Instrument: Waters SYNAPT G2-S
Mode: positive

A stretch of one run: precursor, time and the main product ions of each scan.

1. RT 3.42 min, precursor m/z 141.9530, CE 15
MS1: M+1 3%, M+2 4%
strong (>30%): 60.7764 72.9299 104.0053 130.7589

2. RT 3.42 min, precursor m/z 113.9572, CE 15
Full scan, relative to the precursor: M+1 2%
strong (>30%): 56.1600

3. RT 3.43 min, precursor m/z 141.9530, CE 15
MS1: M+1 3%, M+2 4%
strong (>30%): 115.0514

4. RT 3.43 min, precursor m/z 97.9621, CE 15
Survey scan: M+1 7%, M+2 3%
strong (>30%): 55.1009 56.7717 74.9391 75.8653 82.3449 83.9373 84.4777 93.5670 93.9134

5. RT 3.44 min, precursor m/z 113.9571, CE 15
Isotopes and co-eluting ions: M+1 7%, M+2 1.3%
strong (>30%): 106.2300

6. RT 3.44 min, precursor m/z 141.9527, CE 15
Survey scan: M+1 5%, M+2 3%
strong (>30%): 99.2471 99.4737 111.8843 125.6730

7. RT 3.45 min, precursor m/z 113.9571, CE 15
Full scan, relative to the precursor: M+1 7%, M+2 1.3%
strong (>30%): 112.8906

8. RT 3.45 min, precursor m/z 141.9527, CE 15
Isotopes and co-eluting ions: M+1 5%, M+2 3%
strong (>30%): 98.9547 100.9495 101.1604

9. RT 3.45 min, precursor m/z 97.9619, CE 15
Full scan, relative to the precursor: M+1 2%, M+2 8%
strong (>30%): 55.7975 68.6262 79.4823 86.3580 90.7448
medium (5-30%): 53.8637 56.6440

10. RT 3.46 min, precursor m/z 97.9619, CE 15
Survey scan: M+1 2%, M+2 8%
strong (>30%): 55.6229

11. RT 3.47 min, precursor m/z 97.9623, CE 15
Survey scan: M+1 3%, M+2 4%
strong (>30%): 67.4077
medium (5-30%): 56.7802 71.6949 90.7459

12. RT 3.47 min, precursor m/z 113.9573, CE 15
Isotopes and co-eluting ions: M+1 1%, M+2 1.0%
strong (>30%): 55.8159 67.9328

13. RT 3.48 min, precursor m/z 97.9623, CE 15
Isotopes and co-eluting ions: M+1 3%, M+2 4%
strong (>30%): 94.6257

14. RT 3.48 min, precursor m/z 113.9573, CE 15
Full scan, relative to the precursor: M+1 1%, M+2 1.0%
strong (>30%): 72.9300

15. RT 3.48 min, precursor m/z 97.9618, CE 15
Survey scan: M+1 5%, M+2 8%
strong (>30%): 54.7560 55.1658 58.5850 68.2397 75.8538

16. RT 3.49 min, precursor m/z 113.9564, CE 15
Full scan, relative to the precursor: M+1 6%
strong (>30%): 79.2916

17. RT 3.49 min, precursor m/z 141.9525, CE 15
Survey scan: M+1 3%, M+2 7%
strong (>30%): 79.1431 126.2679 126.3035 129.0213

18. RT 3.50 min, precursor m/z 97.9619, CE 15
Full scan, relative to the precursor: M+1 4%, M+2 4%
strong (>30%): 62.2225 65.7346 67.7976 72.3954 92.2896 95.2589
medium (5-30%): 78.5346

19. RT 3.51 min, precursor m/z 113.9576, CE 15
strong (>30%): 50.7257

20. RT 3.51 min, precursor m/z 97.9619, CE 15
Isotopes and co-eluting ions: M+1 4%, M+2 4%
strong (>30%): 65.4481
medium (5-30%): 65.4154

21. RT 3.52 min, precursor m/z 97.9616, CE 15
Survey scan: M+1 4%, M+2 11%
strong (>30%): 50.4887 51.4722 69.2974 88.2471 91.1846
medium (5-30%): 64.3244 69.6118 84.9126

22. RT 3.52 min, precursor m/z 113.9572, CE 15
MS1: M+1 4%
strong (>30%): 103.2213

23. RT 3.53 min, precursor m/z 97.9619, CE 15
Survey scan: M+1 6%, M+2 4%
strong (>30%): 79.9742 83.0530 88.8184 92.4076 93.7722

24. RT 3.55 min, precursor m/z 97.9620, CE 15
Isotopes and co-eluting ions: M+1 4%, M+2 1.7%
strong (>30%): 53.8857 56.9467 58.9106 70.8671 79.9714 88.8394 96.4429

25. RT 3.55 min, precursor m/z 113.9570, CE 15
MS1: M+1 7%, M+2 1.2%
strong (>30%): 80.5817 87.5319

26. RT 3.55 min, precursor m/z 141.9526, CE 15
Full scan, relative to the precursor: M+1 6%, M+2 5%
strong (>30%): 105.4745

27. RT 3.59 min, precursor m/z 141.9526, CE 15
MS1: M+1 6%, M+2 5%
strong (>30%): 122.0158

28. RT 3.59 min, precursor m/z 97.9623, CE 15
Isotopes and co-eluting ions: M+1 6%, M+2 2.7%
strong (>30%): 57.5035 62.3245 76.1233 86.4499 89.3572 90.6032 90.6803
medium (5-30%): 83.1215

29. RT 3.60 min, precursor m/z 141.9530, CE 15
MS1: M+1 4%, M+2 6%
strong (>30%): 71.7422 126.1206

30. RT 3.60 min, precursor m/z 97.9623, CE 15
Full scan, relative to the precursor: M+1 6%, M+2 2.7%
strong (>30%): 72.4525

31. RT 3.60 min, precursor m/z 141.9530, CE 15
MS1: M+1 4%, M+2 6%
strong (>30%): 84.9521 125.0648

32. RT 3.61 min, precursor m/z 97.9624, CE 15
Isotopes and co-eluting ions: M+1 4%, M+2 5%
strong (>30%): 53.2496 59.2522 68.4632 71.2690 80.5596 81.1313 83.8397 93.3851
medium (5-30%): 54.7157 57.6739

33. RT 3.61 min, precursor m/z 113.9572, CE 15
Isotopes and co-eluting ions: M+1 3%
strong (>30%): 109.1940

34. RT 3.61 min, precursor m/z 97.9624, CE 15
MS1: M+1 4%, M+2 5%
strong (>30%): 90.6320

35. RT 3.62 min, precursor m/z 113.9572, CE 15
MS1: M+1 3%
strong (>30%): 108.2666 113.9576
medium (5-30%): 111.3297

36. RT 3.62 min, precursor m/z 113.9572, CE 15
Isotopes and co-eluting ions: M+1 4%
strong (>30%): 88.5183 93.9365 109.5377
medium (5-30%): 79.6645 108.7411

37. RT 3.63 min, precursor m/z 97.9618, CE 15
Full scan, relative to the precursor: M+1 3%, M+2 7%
strong (>30%): 92.9569

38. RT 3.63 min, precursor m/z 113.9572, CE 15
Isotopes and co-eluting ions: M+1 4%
strong (>30%): 84.9946 93.7887

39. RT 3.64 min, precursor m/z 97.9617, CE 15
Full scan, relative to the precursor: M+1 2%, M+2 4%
strong (>30%): 91.0327
medium (5-30%): 56.9732 63.9326 80.9660

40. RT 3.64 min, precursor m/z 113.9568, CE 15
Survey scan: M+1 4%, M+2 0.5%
strong (>30%): 95.5789
medium (5-30%): 63.7898 109.2028

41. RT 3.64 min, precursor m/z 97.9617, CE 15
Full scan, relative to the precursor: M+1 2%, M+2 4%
strong (>30%): 80.9668 83.2092

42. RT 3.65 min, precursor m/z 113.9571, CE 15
strong (>30%): 77.0847 82.0798 109.1210
medium (5-30%): 74.9521

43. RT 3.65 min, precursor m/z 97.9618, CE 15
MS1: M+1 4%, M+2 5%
strong (>30%): 89.6535

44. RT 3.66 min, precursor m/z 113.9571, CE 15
strong (>30%): 54.9119

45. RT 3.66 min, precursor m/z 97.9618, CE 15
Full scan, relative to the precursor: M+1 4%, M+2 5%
strong (>30%): 91.7897

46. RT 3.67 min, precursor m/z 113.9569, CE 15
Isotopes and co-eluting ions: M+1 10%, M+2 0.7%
strong (>30%): 57.6228 61.2986 71.7696 72.6795 96.2288 100.4894 102.0024
medium (5-30%): 75.1525 104.7070

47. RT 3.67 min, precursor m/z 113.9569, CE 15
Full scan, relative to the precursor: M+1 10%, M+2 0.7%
strong (>30%): 79.2383

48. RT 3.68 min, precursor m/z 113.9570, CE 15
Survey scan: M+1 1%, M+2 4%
strong (>30%): 68.0721 80.0659 80.9373

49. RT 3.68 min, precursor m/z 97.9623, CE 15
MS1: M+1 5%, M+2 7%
strong (>30%): 79.4555

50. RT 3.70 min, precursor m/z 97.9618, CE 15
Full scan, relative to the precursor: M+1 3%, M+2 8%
strong (>30%): 53.5300 58.1849 64.2096 66.6272 68.5823 68.6548 70.4292 71.9570 82.7087 85.8003 92.2170

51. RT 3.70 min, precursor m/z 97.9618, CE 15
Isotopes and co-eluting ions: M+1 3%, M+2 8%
strong (>30%): 66.5431
